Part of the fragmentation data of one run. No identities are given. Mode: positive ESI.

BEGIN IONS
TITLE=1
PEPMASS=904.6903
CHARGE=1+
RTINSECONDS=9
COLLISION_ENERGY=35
93.1137 49
102.8546 37
114.0092 50
133.0854 79
143.0358 53
159.0546 55
191.9506 68
228.1563 69
330.1262 69
451.4855 71
888.6683 100
END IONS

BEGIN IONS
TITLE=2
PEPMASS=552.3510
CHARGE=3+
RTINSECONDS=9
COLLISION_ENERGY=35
142.5180 11
153.9566 12
154.5616 12
159.1529 10
173.3188 11
173.4565 100
173.4667 37
177.1118 26
236.4747 15
333.0392 14
360.5918 18
377.0390 13
439.6551 15
482.8380 16
490.6306 15
535.4550 47
579.9556 15
660.7751 16
870.0682 16
1083.6627 16
1167.2671 20
1441.5480 17
END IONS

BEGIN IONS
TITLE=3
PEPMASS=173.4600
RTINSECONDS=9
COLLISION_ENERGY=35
68.9729 98
71.8913 95
92.1043 97
168.0647 100
169.1950 84
END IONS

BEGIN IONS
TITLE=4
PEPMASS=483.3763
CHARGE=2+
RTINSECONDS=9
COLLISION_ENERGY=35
133.0851 100
147.3351 34
147.3440 40
147.3535 52
147.3624 43
147.3725 44
147.3811 34
169.5073 30
173.4566 37
173.4634 35
177.1111 31
184.1824 35
186.6225 42
191.6345 32
199.1252 33
228.5221 36
265.6461 34
283.1740 43
340.2069 49
358.1349 38
498.5482 36
569.4490 34
END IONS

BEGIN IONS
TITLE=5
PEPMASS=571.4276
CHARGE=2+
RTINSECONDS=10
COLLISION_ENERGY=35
108.8544 12
114.0235 12
117.0905 14
117.4866 12
123.5510 14
125.7219 12
133.0853 100
134.0888 19
152.1439 16
153.1915 14
154.1797 14
161.6138 15
163.1925 14
173.4577 71
177.1115 50
194.6104 16
219.5998 17
221.6389 16
307.5979 15
428.7609 26
431.1510 17
949.7235 25
END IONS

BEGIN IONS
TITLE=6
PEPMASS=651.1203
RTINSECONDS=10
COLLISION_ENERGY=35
87.0439 30
89.0593 100
111.1158 31
133.0852 59
409.2690 32
590.6671 35
END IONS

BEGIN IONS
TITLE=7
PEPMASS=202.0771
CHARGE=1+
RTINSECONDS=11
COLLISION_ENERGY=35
56.8269 3
65.2164 3
72.8327 3
88.3219 3
173.4605 16
173.4674 4
202.0770 100
END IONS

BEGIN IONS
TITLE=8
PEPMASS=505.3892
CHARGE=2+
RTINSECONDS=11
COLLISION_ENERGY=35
112.6264 8
133.0852 100
135.2229 10
139.1023 11
146.3351 10
173.4584 44
177.1113 52
199.1241 20
202.3873 13
209.7037 15
221.1378 36
307.2133 12
307.6740 13
333.5531 14
362.2210 18
496.7406 12
503.3047 22
591.3615 15
635.3815 14
784.5123 15
831.4909 16
860.6661 18
END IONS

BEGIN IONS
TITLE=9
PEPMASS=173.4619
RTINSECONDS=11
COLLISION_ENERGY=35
76.0857 89
99.9728 85
105.0477 88
127.0328 100
END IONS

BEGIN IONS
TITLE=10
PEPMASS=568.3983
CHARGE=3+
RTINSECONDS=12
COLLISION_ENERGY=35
145.9474 48
147.3317 52
147.3398 47
147.3481 73
147.3572 82
147.3658 64
147.3738 47
173.4636 76
177.1115 75
265.1636 53
325.1718 47
464.4315 49
526.9124 48
551.4507 100
679.9785 47
838.8634 45
1106.4397 53
1187.7371 50
1464.2755 50
1619.3907 46
1636.5342 53
1683.5448 55
END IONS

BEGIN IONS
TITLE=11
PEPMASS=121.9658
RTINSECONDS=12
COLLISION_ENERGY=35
68.9398 79
93.0571 92
94.0648 100
END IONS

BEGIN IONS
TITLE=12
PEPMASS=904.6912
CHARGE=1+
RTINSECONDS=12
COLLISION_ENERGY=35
119.0671 45
127.9503 47
133.0854 100
148.8864 74
185.9479 63
227.9754 71
308.1765 82
331.3699 74
392.2383 71
772.1346 71
817.0687 81
END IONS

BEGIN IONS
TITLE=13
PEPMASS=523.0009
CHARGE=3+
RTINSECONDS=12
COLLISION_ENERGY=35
133.0853 33
147.6181 6
149.1136 7
169.8501 7
171.1782 6
173.4589 100
174.5625 6
177.1117 9
189.6124 6
199.1246 10
206.5190 8
210.3242 6
239.7470 7
257.9547 9
303.9723 7
409.5678 8
425.3668 9
457.2611 8
617.8903 9
641.8380 9
808.0722 8
1223.2809 8
END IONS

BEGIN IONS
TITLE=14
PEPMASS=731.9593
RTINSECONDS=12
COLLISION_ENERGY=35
82.0925 14
87.0440 26
89.0599 100
133.0863 47
177.1125 33
555.6832 16
603.3624 15
END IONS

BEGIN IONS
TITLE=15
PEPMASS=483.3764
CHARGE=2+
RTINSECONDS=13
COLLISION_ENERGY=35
133.0853 100
134.4428 22
147.3468 42
147.3579 51
147.3669 47
147.3761 37
160.1640 23
173.4547 23
173.4623 52
177.1117 32
188.2617 25
193.9036 30
221.1370 45
228.2068 27
283.1737 53
297.1367 28
308.9525 26
351.1719 32
493.6584 34
525.4537 29
845.8552 31
952.0606 29
END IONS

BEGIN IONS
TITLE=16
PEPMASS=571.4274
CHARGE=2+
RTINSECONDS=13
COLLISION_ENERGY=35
108.2445 10
110.0311 8
112.7121 10
121.0251 10
121.1620 12
133.0852 92
134.0885 16
148.2313 11
162.1760 13
172.6573 12
173.4565 100
173.4657 29
174.8976 12
177.1115 53
207.6792 13
221.1377 17
485.6345 16
691.1815 17
1101.1060 19
END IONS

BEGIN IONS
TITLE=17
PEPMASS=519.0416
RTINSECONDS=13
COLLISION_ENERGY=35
87.0436 42
89.0593 100
128.8996 35
133.0857 59
135.0777 32
193.8548 40
268.2087 38
317.7526 34
341.3359 33
464.9910 37
492.3202 39
END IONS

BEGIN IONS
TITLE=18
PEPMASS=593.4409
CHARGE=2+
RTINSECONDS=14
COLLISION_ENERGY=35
133.0855 94
141.9011 40
141.9706 42
147.3412 63
147.3504 67
147.3600 100
147.3692 92
147.3782 60
153.7808 42
155.7286 41
170.9380 43
173.4556 63
173.4635 91
177.1119 71
193.2061 44
202.5651 44
218.1195 49
230.5822 44
379.8196 60
393.4281 53
478.7745 68
574.3636 52
END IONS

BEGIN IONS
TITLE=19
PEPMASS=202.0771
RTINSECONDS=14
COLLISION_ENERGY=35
68.8855 3
73.0333 3
128.8371 4
199.9350 3
202.0771 100
END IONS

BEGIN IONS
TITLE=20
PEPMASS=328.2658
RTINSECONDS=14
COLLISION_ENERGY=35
75.0257 49
85.1075 16
92.0863 17
93.0362 83
94.0216 19
98.9838 100
99.1111 20
116.0523 18
117.0727 26
247.8965 21
304.2288 25
END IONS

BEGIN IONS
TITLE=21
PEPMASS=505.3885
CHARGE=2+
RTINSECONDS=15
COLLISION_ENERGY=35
117.0901 10
133.0852 54
141.9538 8
147.7781 9
169.9013 9
173.4580 100
177.1114 43
199.3703 11
211.0045 10
221.1377 22
226.0655 10
233.7727 11
241.1475 10
265.9975 11
279.0485 10
289.6854 10
299.6415 11
362.2224 18
474.0063 12
495.9067 12
859.3137 12
980.1383 13
END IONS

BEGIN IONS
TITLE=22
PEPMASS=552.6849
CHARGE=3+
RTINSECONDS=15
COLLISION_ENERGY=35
149.5595 7
158.7688 8
173.4603 100
177.1113 30
195.4280 8
208.0930 10
221.1375 17
243.1509 13
287.2656 9
299.8592 10
314.6589 10
492.4779 11
535.4559 36
594.5179 9
1334.3350 11
END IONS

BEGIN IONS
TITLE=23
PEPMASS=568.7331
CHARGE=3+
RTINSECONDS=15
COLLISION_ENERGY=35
147.3345 51
147.3428 55
147.3512 84
147.3589 88
147.3681 80
147.3758 98
173.4553 60
173.4627 100
177.1109 65
189.3691 53
215.4723 56
218.6300 50
221.1371 74
237.0612 48
267.1559 48
272.6441 56
283.3897 49
288.6578 55
354.2117 56
398.8027 54
551.4496 93
981.7966 64
END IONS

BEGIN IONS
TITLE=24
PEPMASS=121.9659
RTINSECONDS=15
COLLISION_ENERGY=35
79.0537 68
80.0492 66
93.0567 100
116.8991 53
END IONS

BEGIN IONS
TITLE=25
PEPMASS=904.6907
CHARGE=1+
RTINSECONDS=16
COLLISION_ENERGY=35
93.0212 36
95.0351 42
130.1403 60
133.0847 100
148.9721 62
168.1238 67
392.9768 95
435.7299 82
473.9297 90
496.2737 95
523.3889 87
676.8006 88
888.6683 96
END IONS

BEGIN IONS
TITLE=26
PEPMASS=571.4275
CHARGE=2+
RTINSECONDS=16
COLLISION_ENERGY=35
129.6387 12
133.0853 100
134.0882 12
165.8049 14
173.4556 100
173.4651 70
177.1114 51
179.5008 12
185.8064 13
199.1232 13
214.4807 15
221.6396 14
222.6617 12
227.3029 14
266.2464 13
342.1526 16
476.6140 16
563.4161 17
563.9179 17
591.5258 17
649.1049 17
949.7177 17
END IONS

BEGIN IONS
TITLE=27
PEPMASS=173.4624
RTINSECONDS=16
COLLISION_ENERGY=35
67.8861 92
80.9044 100
139.0876 100
END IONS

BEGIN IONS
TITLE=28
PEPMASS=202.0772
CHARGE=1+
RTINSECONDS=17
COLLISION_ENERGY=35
74.0182 3
147.8249 4
150.0045 3
197.7960 4
202.0771 100
END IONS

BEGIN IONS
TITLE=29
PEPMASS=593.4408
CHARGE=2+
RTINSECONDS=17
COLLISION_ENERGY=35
113.7078 8
115.5631 8
118.6396 8
124.3509 8
127.0999 8
133.0854 25
135.7524 10
138.3883 10
168.9115 12
173.4537 23
173.4627 100
250.5295 12
260.4784 12
285.7970 11
317.5073 12
406.6800 14
585.9307 17
618.9670 13
683.4081 13
724.6810 13
935.0961 15
970.6005 13
END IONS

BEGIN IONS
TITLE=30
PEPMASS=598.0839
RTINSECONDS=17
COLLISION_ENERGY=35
89.0592 100
133.0853 76
233.9021 40
298.7094 37
319.2289 39
331.3911 35
END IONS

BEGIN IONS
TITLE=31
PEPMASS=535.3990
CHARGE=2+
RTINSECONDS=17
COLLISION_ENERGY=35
114.7502 25
123.7742 28
133.0852 100
143.2400 31
147.3381 27
147.3477 43
147.3568 75
147.3657 38
147.3754 52
157.5483 26
160.0622 28
173.4570 50
187.4822 31
310.9233 31
312.6460 40
392.7985 40
405.6975 33
464.3345 33
471.7961 36
490.3306 35
490.8376 35
498.4756 32
END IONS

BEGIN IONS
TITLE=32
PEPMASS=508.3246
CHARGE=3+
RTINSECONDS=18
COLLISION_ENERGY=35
130.1063 14
133.0798 11
133.0853 67
143.6960 14
145.0984 15
165.4172 14
173.4556 100
173.4658 57
176.5520 15
177.1114 18
180.9557 14
203.6483 15
209.6527 16
218.1713 14
220.0618 18
340.6185 17
352.6423 16
491.4302 59
1048.2607 20
END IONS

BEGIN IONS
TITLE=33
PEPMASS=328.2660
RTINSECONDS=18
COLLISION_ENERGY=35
61.8865 17
75.0258 45
78.9355 16
89.0594 23
92.8893 16
93.0362 100
98.9838 84
117.0725 35
128.9067 17
200.9408 19
214.9010 18
304.2288 30
END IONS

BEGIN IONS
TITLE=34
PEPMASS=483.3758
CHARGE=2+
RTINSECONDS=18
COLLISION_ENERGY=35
133.0852 100
133.1539 31
134.8994 27
145.4994 29
146.2219 29
147.1983 26
147.3510 36
147.3596 59
147.3700 66
147.3796 37
147.4066 26
152.5666 31
154.2699 28
173.4596 81
181.9627 34
182.4853 26
185.4981 29
204.9096 32
221.1375 39
221.6230 30
283.1735 41
340.2069 53
END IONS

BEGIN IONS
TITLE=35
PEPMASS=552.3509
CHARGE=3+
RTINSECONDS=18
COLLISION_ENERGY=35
173.4553 95
173.4650 64
177.1116 46
182.8685 17
228.5668 15
343.1740 16
378.7675 17
399.2019 18
454.6852 18
480.7352 17
508.7222 17
535.4545 100
549.9636 16
753.2990 25
1023.0768 18
1072.3223 18
1084.9457 20
1216.7423 21
1236.1526 18
1308.7703 19
1506.6487 20
1588.0874 22
END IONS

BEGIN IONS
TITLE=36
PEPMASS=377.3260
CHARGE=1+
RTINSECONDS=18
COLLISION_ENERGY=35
89.0590 100
185.0392 68
223.8174 71
227.0982 83
264.7975 83
296.9794 79
324.1136 67
END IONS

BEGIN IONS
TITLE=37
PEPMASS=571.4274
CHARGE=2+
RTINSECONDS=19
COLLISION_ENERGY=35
120.3753 15
133.0854 100
134.0883 17
147.9701 15
151.7874 16
173.4550 24
173.4619 38
177.1115 67
180.8659 20
199.1237 22
207.5381 21
211.4240 19
221.1380 31
221.6404 24
233.5202 21
243.1502 25
244.7173 19
277.5900 21
332.5049 20
563.4167 33
616.4546 22
912.6077 24
END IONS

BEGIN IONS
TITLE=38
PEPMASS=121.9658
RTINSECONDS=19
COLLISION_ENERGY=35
66.0489 86
80.0491 100
END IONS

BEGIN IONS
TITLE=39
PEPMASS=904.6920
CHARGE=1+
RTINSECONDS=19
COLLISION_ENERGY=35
101.0710 55
122.1131 59
130.1165 71
136.8436 65
138.0113 74
138.8759 69
142.8907 66
308.7831 99
392.7088 93
454.8074 100
540.5368 99
END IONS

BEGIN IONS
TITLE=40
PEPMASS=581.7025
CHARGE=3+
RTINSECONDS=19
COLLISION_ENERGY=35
148.7392 30
156.9332 38
173.4554 41
173.4627 66
174.3349 37
177.1115 48
227.1916 36
261.9916 36
282.2782 100
292.2484 41
293.5648 36
299.3041 47
326.9157 42
488.3912 37
537.5347 77
809.6480 42
1255.5718 40
END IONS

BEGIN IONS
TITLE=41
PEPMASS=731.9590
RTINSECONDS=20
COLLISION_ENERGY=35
87.0442 19
89.0600 100
133.0863 69
138.0921 19
158.8393 18
177.1125 41
449.1818 17
END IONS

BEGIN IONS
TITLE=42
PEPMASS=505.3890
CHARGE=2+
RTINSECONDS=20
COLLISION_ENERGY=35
103.0962 13
104.2271 11
114.5830 16
129.5715 13
133.0853 100
148.5815 16
150.6365 15
173.4636 42
177.1117 71
189.6269 16
199.1247 20
202.3914 17
205.2601 16
221.1368 19
239.9493 19
283.1739 23
386.9535 19
503.3061 24
531.0998 22
626.1552 23
728.4800 20
922.4449 22
END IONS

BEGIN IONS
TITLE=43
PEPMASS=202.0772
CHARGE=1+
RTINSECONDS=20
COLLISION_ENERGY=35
67.0726 3
134.0320 3
153.0381 3
202.0771 100
END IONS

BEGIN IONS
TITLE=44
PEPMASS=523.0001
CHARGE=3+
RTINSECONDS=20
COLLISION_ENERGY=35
131.1821 11
133.0854 44
144.7106 10
152.2090 14
173.4584 100
177.1111 32
192.8907 13
236.2984 15
246.2182 14
277.7957 17
375.5899 15
383.0554 15
446.6690 15
518.3087 16
622.8798 16
1149.9624 15
1396.6030 20
END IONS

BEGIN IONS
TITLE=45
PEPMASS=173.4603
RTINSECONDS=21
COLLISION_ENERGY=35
50.8928 9
54.8373 11
59.0022 10
70.7906 9
96.3741 9
108.8450 8
118.2582 9
143.7666 9
165.6216 11
173.4582 100
END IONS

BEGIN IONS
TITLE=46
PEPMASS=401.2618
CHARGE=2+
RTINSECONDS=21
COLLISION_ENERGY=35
89.0592 57
133.0854 81
140.7392 43
147.3336 42
147.3440 56
147.3529 59
147.3630 62
147.3730 72
147.3833 45
152.6681 43
156.1140 51
173.4545 60
173.4624 100
210.2999 47
210.8663 57
235.4512 47
276.8867 50
314.4371 53
319.3777 58
385.2429 48
523.2549 53
562.6343 53
END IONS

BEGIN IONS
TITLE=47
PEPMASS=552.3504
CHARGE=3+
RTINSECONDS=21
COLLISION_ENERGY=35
140.0769 9
163.0986 9
173.4592 100
177.1112 22
186.7235 9
199.1244 12
202.7853 10
212.2012 11
221.1378 17
235.1025 10
250.0876 11
283.1751 10
340.0704 12
373.2869 10
408.3962 10
431.0049 16
447.8397 12
472.1378 12
535.4554 30
986.5111 10
1123.0031 11
1380.9747 14
END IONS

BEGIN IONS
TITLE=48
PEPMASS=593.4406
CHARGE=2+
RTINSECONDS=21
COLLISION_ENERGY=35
114.7031 19
120.9902 20
122.9440 21
133.0854 54
134.0885 31
142.8900 27
173.4612 100
182.6732 25
195.9382 28
221.1371 30
224.6354 30
283.7996 32
312.3510 34
321.0183 33
322.6351 28
811.8188 30
950.7244 34
END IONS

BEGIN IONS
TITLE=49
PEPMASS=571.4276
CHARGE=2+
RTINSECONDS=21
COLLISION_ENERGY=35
133.0854 100
161.2501 17
167.3042 17
173.4540 41
173.4631 83
177.1114 54
202.3704 18
221.1377 31
223.7929 17
233.6273 18
237.7414 22
241.2566 18
244.2612 20
247.7494 17
287.1903 19
287.2458 20
421.3080 19
428.7639 23
437.7370 18
641.6407 22
905.6939 21
929.4138 22
END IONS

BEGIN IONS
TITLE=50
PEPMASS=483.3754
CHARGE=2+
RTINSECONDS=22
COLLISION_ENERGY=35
122.8059 23
133.0854 100
147.3386 25
147.3481 43
147.3573 52
147.3672 41
147.3767 28
163.6230 24
173.4559 41
173.4628 33
177.1115 34
221.1376 34
224.9979 29
237.0770 23
252.3404 26
283.1735 45
340.2094 44
413.6743 31
566.9284 30
575.3376 27
724.8889 36
827.7077 32
END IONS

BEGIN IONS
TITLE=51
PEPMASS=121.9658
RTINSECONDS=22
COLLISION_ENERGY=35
50.9172 60
79.0538 100
93.0569 84
94.0647 95
116.1243 60
END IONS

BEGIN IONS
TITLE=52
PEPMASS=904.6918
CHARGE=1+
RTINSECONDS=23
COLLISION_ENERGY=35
184.7762 80
203.0548 87
346.7408 100
577.9467 99
END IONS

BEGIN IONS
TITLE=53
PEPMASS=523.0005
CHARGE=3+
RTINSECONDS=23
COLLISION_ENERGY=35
133.0854 100
148.7715 20
172.5777 21
173.4546 79
173.4660 81
177.1114 48
186.5869 22
190.6466 23
199.1225 20
215.6673 22
224.4895 24
845.7275 30
1446.2542 28
1475.6951 29
1528.7977 31
1544.4242 32
END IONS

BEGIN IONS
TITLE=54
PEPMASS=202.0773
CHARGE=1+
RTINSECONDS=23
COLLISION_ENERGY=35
53.7877 3
58.1835 3
65.5357 2
66.3270 3
73.5426 3
95.1775 3
164.8014 3
166.2022 3
170.4745 3
173.4541 7
173.4635 18
202.0770 100
END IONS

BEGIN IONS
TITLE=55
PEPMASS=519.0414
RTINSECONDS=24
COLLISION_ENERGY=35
80.0233 47
87.0436 53
89.0592 100
91.9777 48
108.8758 53
133.0860 63
END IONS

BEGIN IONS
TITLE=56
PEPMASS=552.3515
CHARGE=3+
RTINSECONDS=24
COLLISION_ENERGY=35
163.0042 17
173.4578 100
176.7815 17
177.1119 34
181.9015 16
187.7603 17
187.7707 18
188.6153 18
202.6656 17
214.7893 16
215.5197 17
221.1368 49
221.2095 20
223.3694 18
266.9729 17
374.9883 20
376.1786 20
406.4307 20
535.4547 82
1509.5913 21
END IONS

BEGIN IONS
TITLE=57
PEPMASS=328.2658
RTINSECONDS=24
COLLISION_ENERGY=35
75.0256 64
91.0896 18
93.0360 100
98.9836 91
117.0724 62
END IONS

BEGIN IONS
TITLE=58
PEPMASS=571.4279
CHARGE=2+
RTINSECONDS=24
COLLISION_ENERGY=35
133.0852 61
147.2228 10
157.6167 10
166.0156 9
173.4599 100
177.1117 20
177.2041 11
177.6118 10
199.6271 9
215.5349 10
253.0864 10
276.2469 10
283.1731 11
399.3266 10
428.7625 15
470.9201 11
480.7065 11
545.9844 11
732.6777 12
963.8564 12
1081.2532 11
1113.5094 12
END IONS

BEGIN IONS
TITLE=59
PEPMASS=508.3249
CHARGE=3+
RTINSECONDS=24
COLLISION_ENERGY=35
133.0853 48
165.6949 11
173.4507 16
173.4598 100
177.1115 27
199.0240 12
202.0645 11
217.8151 12
224.2932 12
281.8960 13
430.2716 14
448.6767 12
491.4306 42
523.1459 13
665.1942 15
820.0467 13
1039.2311 13
1129.4167 14
1388.0463 14
END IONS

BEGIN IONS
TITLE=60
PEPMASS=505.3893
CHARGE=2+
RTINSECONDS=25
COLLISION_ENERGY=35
133.0853 100
147.3340 47
147.3421 55
147.3521 68
147.3616 73
147.3716 54
147.3793 39
151.4794 36
173.4562 47
173.4633 68
186.5486 36
217.7775 35
220.8409 38
245.8779 40
302.2733 41
309.9160 44
325.0364 44
351.4288 41
353.5005 45
365.9702 42
372.5616 43
754.6959 44
END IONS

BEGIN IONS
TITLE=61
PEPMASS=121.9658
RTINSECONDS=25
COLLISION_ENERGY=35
94.0647 100
115.9724 47
END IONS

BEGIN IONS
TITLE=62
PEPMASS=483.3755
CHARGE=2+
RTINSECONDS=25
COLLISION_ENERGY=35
133.0853 80
138.5695 19
141.8716 23
155.7507 25
164.1535 22
166.1442 24
173.4547 99
173.4648 100
177.1119 29
180.8897 24
185.2451 19
197.0292 25
221.1368 26
221.1487 24
226.2590 22
257.3010 26
279.6556 24
289.5195 23
315.5887 28
333.7447 25
335.4138 26
357.5110 30
END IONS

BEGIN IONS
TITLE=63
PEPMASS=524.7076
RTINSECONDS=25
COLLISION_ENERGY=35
75.9062 31
86.9484 30
89.0592 100
96.0528 28
133.0854 66
354.1598 39
381.2161 35
END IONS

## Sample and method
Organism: Homo sapiens
Acquired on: Obitrap ID-X Tribrid
Sample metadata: clinical group: deceased body donor; time: 2-10 days (fresh, pre-placement); decomposition stage: Fresh; method: HILIC, positive ESI, metabolomics; material: tibial bone
Study: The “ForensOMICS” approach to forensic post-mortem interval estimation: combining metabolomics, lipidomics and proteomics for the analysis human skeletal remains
